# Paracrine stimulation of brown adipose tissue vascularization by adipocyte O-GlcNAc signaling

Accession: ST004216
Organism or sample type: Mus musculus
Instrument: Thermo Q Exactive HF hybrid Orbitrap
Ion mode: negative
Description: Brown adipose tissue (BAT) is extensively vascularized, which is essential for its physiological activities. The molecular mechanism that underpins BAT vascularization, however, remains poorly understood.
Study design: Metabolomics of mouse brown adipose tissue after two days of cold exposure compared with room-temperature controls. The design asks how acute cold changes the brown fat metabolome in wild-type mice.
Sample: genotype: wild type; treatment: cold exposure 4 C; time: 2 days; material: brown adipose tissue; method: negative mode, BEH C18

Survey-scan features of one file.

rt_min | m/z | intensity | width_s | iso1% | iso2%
10.71 | 722.6006 | 1.5e4 | 3 | - | -
10.72 | 104.9539 | 4.4e4 | 52 | - | -
10.72 | 641.5736 | 1.8e4 | 3 | - | -
10.72 | 254.9167 | 1.7e4 | 46 | - | -
10.72 | 186.9295 | 1.7e4 | 45 | - | -
10.72 | 240.9286 | 1.4e4 | 48 | - | -
10.73 | 248.9603 | 2.5e5 | 52 | 5 | -
10.73 | 180.9731 | 1.5e5 | 94 | - | -
10.73 | 316.9478 | 1.3e5 | 51 | - | -
10.73 | 238.9315 | 4.0e4 | 52 | - | -
10.73 | 365.1403 | 1.6e4 | 114 | - | -
10.73 | 483.2810 | 1.3e4 | 4 | - | -
10.74 | 351.2517 | 3.1e5 | 4 | 19 | -
10.74 | 102.9568 | 1.4e5 | 55 | - | -
10.74 | 368.2418 | 1.0e5 | 4 | 19 | -
10.74 | 419.2389 | 6.6e4 | 4 | 23 | -
10.74 | 773.5369 | 5.0e4 | 10 | - | -
10.74 | 329.2696 | 4.3e4 | 4 | - | -
10.74 | 487.2260 | 3.7e4 | 4 | 28 | -
10.74 | 750.5484 | 3.5e4 | 16 | 57 | -
10.74 | 70.8173 | 2.5e4 | 4 | - | -
10.74 | 341.2227 | 2.4e4 | 4 | - | -
10.74 | 383.1894 | 2.3e4 | 5 | - | -
10.74 | 555.2145 | 2.3e4 | 4 | - | -
10.74 | 589.5178 | 2.2e4 | 4 | - | -
10.75 | 800.5475 | 1.2e5 | 8 | 46 | -
10.75 | 897.4925 | 1.4e4 | 5 | 60 | -
10.77 | 393.3373 | 2.0e4 | 5 | - | -
10.78 | 923.5084 | 6.8e4 | 4 | 51 | 17
10.78 | 945.4919 | 2.1e4 | 5 | 53 | -
10.78 | 461.2487 | 1.9e4 | 3 | 65 | -
10.79 | 712.4944 | 1.3e5 | 8 | 43 | 13
10.79 | 816.5784 | 2.5e4 | 11 | 54 | -
10.79 | 213.1496 | 1.5e4 | 152 | - | -
10.80 | 581.5265 | 3.0e5 | 11 | 35 | -
10.80 | 359.2954 | 5.6e4 | 3 | 25 | -
10.80 | 587.3737 | 2.7e4 | 5 | 34 | -
10.80 | 541.3670 | 2.6e4 | 4 | - | -
10.80 | 780.4829 | 2.3e4 | 9 | 60 | -
10.80 | 577.3450 | 2.2e4 | 4 | - | -
10.81 | 718.4836 | 2.1e4 | 7 | 42 | -
10.81 | 943.5557 | 1.9e4 | 10 | 43 | -
10.81 | 277.1227 | 1.7e4 | 4 | - | -
10.82 | 598.5165 | 6.8e4 | 12 | 44 | 10
10.83 | 377.2672 | 3.0e5 | 5 | 22 | -
10.83 | 874.5640 | 1.7e5 | 10 | 57 | 18
10.83 | 571.4978 | 9.2e4 | 11 | 35 | 29
10.83 | 367.2382 | 2.9e4 | 3 | - | -
10.83 | 641.5503 | 2.7e4 | 3 | - | -
10.84 | 394.2574 | 1.1e5 | 5 | 22 | -
10.84 | 445.2545 | 7.5e4 | 4 | 23 | -
10.84 | 355.2854 | 4.7e4 | 4 | 22 | -
10.84 | 77.3213 | 3.6e4 | 4 | - | -
10.84 | 942.5518 | 3.6e4 | 10 | - | -
10.84 | 513.2415 | 3.6e4 | 5 | 24 | -
10.84 | 409.2050 | 1.8e4 | 5 | - | -
10.84 | 481.3303 | 1.5e4 | 25 | - | -
10.84 | 581.2297 | 1.5e4 | 5 | - | -
10.85 | 854.4996 | 6.3e4 | 8 | 56 | -
10.85 | 748.5332 | 2.6e4 | 15 | - | -
10.85 | 254.9885 | 1.8e4 | 54 | - | -
10.85 | 596.3937 | 1.4e4 | 5 | - | -
10.86 | 119.9470 | 3.4e4 | 49 | - | -
10.87 | 491.3589 | 2.6e5 | 16 | 28 | 6
10.87 | 774.5303 | 3.2e4 | 7 | - | -
10.87 | 92.9280 | 1.9e4 | 50 | - | -
10.88 | 922.4857 | 2.5e4 | 8 | - | -
10.88 | 749.5362 | 1.5e4 | 14 | - | -
10.88 | 915.6020 | 1.4e4 | 4 | 77 | -
10.89 | 771.5216 | 4.1e4 | 9 | 44 | -
10.90 | 232.0436 | 3.4e5 | 37 | - | -
10.91 | 923.5088 | 1.4e5 | 5 | 48 | 16
10.91 | 945.4920 | 4.7e4 | 5 | 56 | 14
10.91 | 461.2489 | 3.5e4 | 4 | 51 | -
10.92 | 305.0817 | 3.3e4 | 58 | - | -
10.93 | 146.9661 | 9.0e4 | 45 | - | -
10.93 | 385.2032 | 1.6e4 | 3 | - | -
10.94 | 279.2255 | 1.3e4 | 11 | - | -
10.95 | 278.9239 | 2.5e4 | 26 | - | -
10.95 | 396.9328 | 2.2e4 | 24 | - | -
10.95 | 94.9251 | 1.5e4 | 50 | - | -
10.97 | 883.5378 | 1.7e5 | 8 | 49 | 16
10.97 | 129.9758 | 1.4e5 | 117 | - | -
10.97 | 356.9403 | 6.2e4 | 48 | - | -
10.97 | 951.5261 | 1.7e4 | 7 | 63 | -
10.97 | 465.3041 | 1.4e5 | 4 | 31 | -
10.97 | 533.2910 | 2.5e4 | 4 | - | -
10.97 | 170.9443 | 1.7e4 | 48 | - | -
10.98 | 381.2596 | 3.3e4 | 9 | - | -
10.99 | 778.5637 | 4.2e4 | 11 | - | -
10.99 | 492.9148 | 1.4e4 | 24 | - | -
11.00 | 774.5474 | 1.7e4 | 38 | - | -
11.00 | 346.9115 | 1.7e4 | 31 | - | -
11.02 | 824.5473 | 7.8e4 | 8 | 52 | -
11.02 | 335.2954 | 3.7e4 | 4 | 26 | -
11.02 | 328.9454 | 3.4e4 | 25 | - | -
11.02 | 393.1716 | 2.8e4 | 61 | - | -
11.02 | 779.5670 | 2.2e4 | 11 | - | -
11.02 | 892.5355 | 2.1e4 | 7 | - | -
11.04 | 379.1560 | 3.3e4 | 114 | - | -
11.05 | 736.4943 | 6.3e4 | 12 | 42 | 14
11.06 | 117.0558 | 1.7e4 | 169 | - | -
11.07 | 232.0436 | 3.5e5 | 7 | - | -
11.08 | 103.0401 | 3.6e4 | 202 | - | -
11.08 | 115.0401 | 2.4e4 | 260 | - | -
11.09 | 850.5647 | 1.5e5 | 8 | 54 | 14
11.09 | 918.5506 | 3.1e4 | 8 | 61 | 23
11.11 | 712.4947 | 5.5e4 | 23 | 49 | -
11.12 | 465.3040 | 1.3e5 | 5 | 31 | 4
11.12 | 762.5115 | 1.3e5 | 8 | 43 | 13
11.12 | 533.2911 | 2.3e4 | 4 | 32 | -
11.12 | 830.4980 | 2.2e4 | 8 | 51 | -
11.13 | 232.0436 | 3.5e5 | 5 | - | -
11.13 | 871.5382 | 2.2e4 | 8 | 62 | -
11.15 | 788.5177 | 2.2e4 | 21 | - | -
11.15 | 143.0350 | 1.8e4 | 8 | - | -
11.15 | 788.5846 | 1.5e4 | 11 | 47 | -
11.16 | 925.5215 | 1.7e4 | 7 | 49 | 29
11.17 | 174.0020 | 5.3e4 | 27 | - | -
11.17 | 233.0469 | 4.4e4 | 154 | - | -
11.18 | 726.5467 | 1.4e4 | 17 | - | -
11.19 | 260.9578 | 3.6e4 | 25 | - | -
11.19 | 424.9277 | 3.0e4 | 26 | - | -
11.19 | 857.6794 | 2.4e4 | 24 | - | -
11.19 | 242.9433 | 1.7e4 | 49 | - | -
11.19 | 210.9367 | 1.6e4 | 26 | - | -
11.19 | 855.5032 | 1.5e4 | 12 | - | -
11.19 | 197.9632 | 1.4e4 | 47 | - | -
11.19 | 323.2954 | 1.4e4 | 4 | - | -
11.20 | 459.3265 | 1.1e5 | 5 | 34 | -
11.20 | 288.9527 | 9.8e4 | 50 | - | -
11.20 | 868.5362 | 2.6e4 | 20 | 55 | -
11.20 | 802.5540 | 1.7e4 | 11 | - | -
11.22 | 226.9659 | 1.8e4 | 105 | - | -
11.22 | 858.6828 | 1.4e4 | 22 | - | -
11.23 | 924.5632 | 3.7e4 | 9 | 47 | 23
11.29 | 894.5512 | 1.9e5 | 9 | 49 | 16
11.29 | 962.5395 | 7.8e4 | 10 | 55 | 20
11.29 | 361.1630 | 2.4e4 | 49 | - | -
11.29 | 884.5195 | 1.6e4 | 8 | 47 | 41
11.30 | 637.5903 | 4.8e4 | 20 | 45 | -
11.30 | 91.8425 | 3.1e4 | 6 | - | -
11.30 | 1030.5251 | 2.0e4 | 9 | 47 | -
11.30 | 722.5153 | 2.0e4 | 11 | 43 | -
11.30 | 143.0350 | 1.7e4 | 5 | - | -
11.31 | 527.2890 | 1.9e4 | 5 | - | -
11.32 | 232.0436 | 3.4e5 | 6 | - | -
11.32 | 165.9791 | 2.7e5 | 126 | 8 | 9
11.32 | 738.5101 | 2.1e5 | 8 | 45 | 11
11.32 | 806.4985 | 3.4e4 | 9 | 46 | -
11.32 | 816.5346 | 2.5e4 | 8 | 51 | 46
11.32 | 925.5242 | 2.3e4 | 7 | 49 | -
11.32 | 553.4939 | 2.0e4 | 7 | - | -
11.32 | 150.0020 | 1.7e4 | 152 | - | -
11.33 | 160.0980 | 3.4e4 | 8 | 18 | -
11.41 | 337.3111 | 4.3e4 | 5 | 21 | -
11.42 | 788.5478 | 3.2e4 | 8 | 44 | -
11.42 | 143.0349 | 1.6e4 | 2 | - | -
11.42 | 479.3225 | 1.6e4 | 6 | - | -
11.43 | 815.5560 | 4.4e4 | 9 | - | -
11.43 | 844.6118 | 1.6e4 | 18 | 56 | -
11.44 | 747.5677 | 2.4e5 | 8 | 43 | 10
11.46 | 505.3318 | 2.0e5 | 5 | 36 | 6
11.46 | 940.5556 | 2.2e4 | 10 | 51 | -
11.47 | 232.0436 | 3.4e5 | 19 | - | -
11.47 | 804.5792 | 2.1e5 | 12 | 48 | 13
11.47 | 872.5673 | 4.4e4 | 12 | 55 | -
11.47 | 816.5592 | 2.4e4 | 8 | - | -
11.49 | 143.0350 | 1.9e4 | 10 | - | -
11.50 | 311.2954 | 4.0e4 | 4 | 20 | -
11.51 | 750.5324 | 5.0e4 | 8 | 43 | 11
11.54 | 950.5808 | 3.9e4 | 9 | 54 | 19
11.56 | 99.0064 | 3.8e4 | 79 | - | -
11.60 | 165.0194 | 3.2e5 | 6 | - | -
11.60 | 946.5845 | 2.0e4 | 12 | 66 | -
11.60 | 337.3111 | 7.5e4 | 5 | 22 | -
11.61 | 601.5251 | 1.6e4 | 15 | 50 | -
11.62 | 878.5956 | 9.7e4 | 12 | 58 | 16
11.62 | 816.5346 | 1.4e4 | 23 | - | -
11.63 | 858.5308 | 5.8e4 | 13 | 55 | 19
11.64 | 609.5593 | 2.6e5 | 14 | 40 | 9
11.65 | 790.5425 | 3.4e5 | 12 | 48 | 12
11.65 | 599.5291 | 5.7e4 | 14 | 42 | -
11.65 | 626.5493 | 4.5e4 | 14 | 40 | -
11.65 | 143.0350 | 1.6e4 | 6 | - | -
11.66 | 144.9648 | 3.0e4 | 153 | - | -
11.66 | 926.5165 | 2.2e4 | 10 | 53 | -
11.67 | 129.0194 | 1.9e4 | 18 | - | -
11.70 | 84.9907 | 2.1e4 | 76 | - | -
11.70 | 541.3046 | 1.4e4 | 5 | - | -
11.72 | 396.9329 | 1.7e4 | 34 | - | -
11.72 | 383.3528 | 1.5e4 | 5 | - | -
11.73 | 165.0194 | 3.2e5 | 8 | - | -
11.73 | 495.3032 | 1.5e4 | 4 | - | -
11.74 | 459.3265 | 1.8e5 | 5 | 35 | 7
11.74 | 152.9782 | 1.8e4 | 36 | - | -
11.75 | 770.5166 | 8.0e4 | 8 | 47 | 14
11.75 | 119.9470 | 2.6e4 | 55 | - | -
11.75 | 814.5632 | 1.7e4 | 10 | - | -
11.77 | 748.5730 | 4.2e4 | 21 | - | -
